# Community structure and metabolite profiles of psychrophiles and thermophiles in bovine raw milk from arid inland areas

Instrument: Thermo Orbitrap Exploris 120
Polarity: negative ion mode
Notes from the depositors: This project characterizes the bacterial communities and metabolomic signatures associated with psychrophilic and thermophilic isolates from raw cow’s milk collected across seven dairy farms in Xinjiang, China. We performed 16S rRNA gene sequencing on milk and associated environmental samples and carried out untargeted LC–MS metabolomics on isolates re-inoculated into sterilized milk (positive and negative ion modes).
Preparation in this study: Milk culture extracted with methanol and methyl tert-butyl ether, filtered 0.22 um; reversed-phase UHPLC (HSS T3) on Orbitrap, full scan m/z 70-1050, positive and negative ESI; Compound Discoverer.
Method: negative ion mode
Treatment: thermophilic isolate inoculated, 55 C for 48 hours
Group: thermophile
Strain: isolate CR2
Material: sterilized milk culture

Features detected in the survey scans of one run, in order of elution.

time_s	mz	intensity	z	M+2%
50	147.0302	6.3e4	-	-
50	205.0528	4.0e4	-	-
50	365.0901	2.9e5	-	-
50	335.0798	2.1e5	1	-
50	307.0849	1.7e5	-	-
50	218.1037	1.6e5	-	-
50	336.0991	1.6e5	-	-
50	213.0176	1.1e5	-	-
50	186.0775	1.1e5	-	-
50	355.0674	1.1e5	-	-
50	277.0741	8.1e4	-	-
50	323.1159	7.8e4	-	-
50	334.0835	3.6e4	-	-
50	190.9657	3.6e4	-	-
50	139.0015	3.3e4	-	-
50	169.0509	2.8e4	-	-
50	130.0513	2.3e4	-	-
50	412.8841	2.1e4	-	-
51	126.9532	2.8e5	-	-
51	116.0720	8.9e4	-	-
51	394.9180	8.1e4	-	-
51	161.0823	4.4e4	-	-
51	102.9571	4.3e4	-	-
51	183.9747	4.2e4	-	-
51	202.9176	4.2e4	-	-
51	325.1150	3.7e4	-	-
51	156.9701	3.1e4	-	-
51	568.8708	2.2e4	-	-
51	381.2078	2.2e4	-	-
51	104.9542	1.7e4	-	-
51	279.0395	6.0e4	-	-
51	429.1223	4.2e4	-	-
51	200.9196	3.5e4	-	-
51	223.0462	3.0e4	-	-
51	293.0497	2.9e4	-	-
51	460.8901	2.3e4	-	-
51	300.9996	1.8e4	-	-
51	171.9814	1.4e5	-	-
51	170.9850	3.2e4	-	-
51	184.0594	2.3e4	-	-
52	326.9306	4.4e4	-	-
52	151.0265	3.9e4	-	-
52	242.0787	2.8e4	-	-
52	331.0736	8.5e4	1	-
52	180.0670	4.8e4	-	-
52	222.9787	2.9e4	-	-
52	137.0359	2.8e4	-	-
52	330.0773	2.5e4	-	-
52	267.0736	2.2e4	-	-
52	215.1292	1.8e4	-	-
52	282.0849	1.6e5	1	-
52	266.0899	1.3e5	1	-
52	225.0332	6.5e4	-	-
52	311.0503	5.3e4	-	-
52	292.0391	5.1e4	-	-
52	150.0424	5.1e4	-	-
52	198.0750	4.7e4	-	-
52	350.0723	4.5e4	-	-
52	135.0315	3.7e4	-	-
52	379.0378	3.6e4	-	-
52	225.1136	3.1e4	-	-
52	334.0774	3.1e4	-	-
52	128.9917	3.1e4	-	-
52	694.8639	3.0e4	-	-
52	163.0405	2.9e4	-	-
52	251.0787	2.7e4	-	-
52	666.8685	2.6e4	-	-
52	208.9421	2.5e4	-	-
52	173.0823	2.5e4	-	-
52	704.8447	2.4e4	-	-
52	172.0983	1.9e4	-	-
53	111.0203	3.0e5	1	-
53	222.0584	1.6e5	1	-
53	130.0876	1.2e5	-	-
53	210.9777	1.2e5	-	-
53	183.0277	1.0e5	-	-
53	227.0677	7.9e4	-	-
53	273.0734	6.7e4	-	-
53	269.0284	4.1e4	-	-
53	293.1247	3.9e4	-	-
53	221.0617	3.2e4	-	-
53	131.0716	2.9e4	-	-
53	103.0403	2.8e4	-	-
53	224.0367	2.3e4	-	-
53	248.0406	2.2e4	-	-
53	191.9798	2.2e4	-	-
53	186.1139	2.2e4	-	-
53	257.0782	1.9e4	-	-
53	328.9461	1.8e4	-	-
53	248.0545	1.8e4	-	-
53	770.8175	1.7e4	-	-
53	558.8885	1.0e5	-	-
53	193.0358	7.2e4	-	-
53	154.9912	7.1e4	-	-
53	530.8934	6.5e4	1	-
53	295.1040	6.0e4	-	-
53	598.8808	3.8e4	-	-
53	100.9464	3.3e4	-	-
53	321.9225	3.0e4	-	-
53	384.9359	2.3e5	1	-
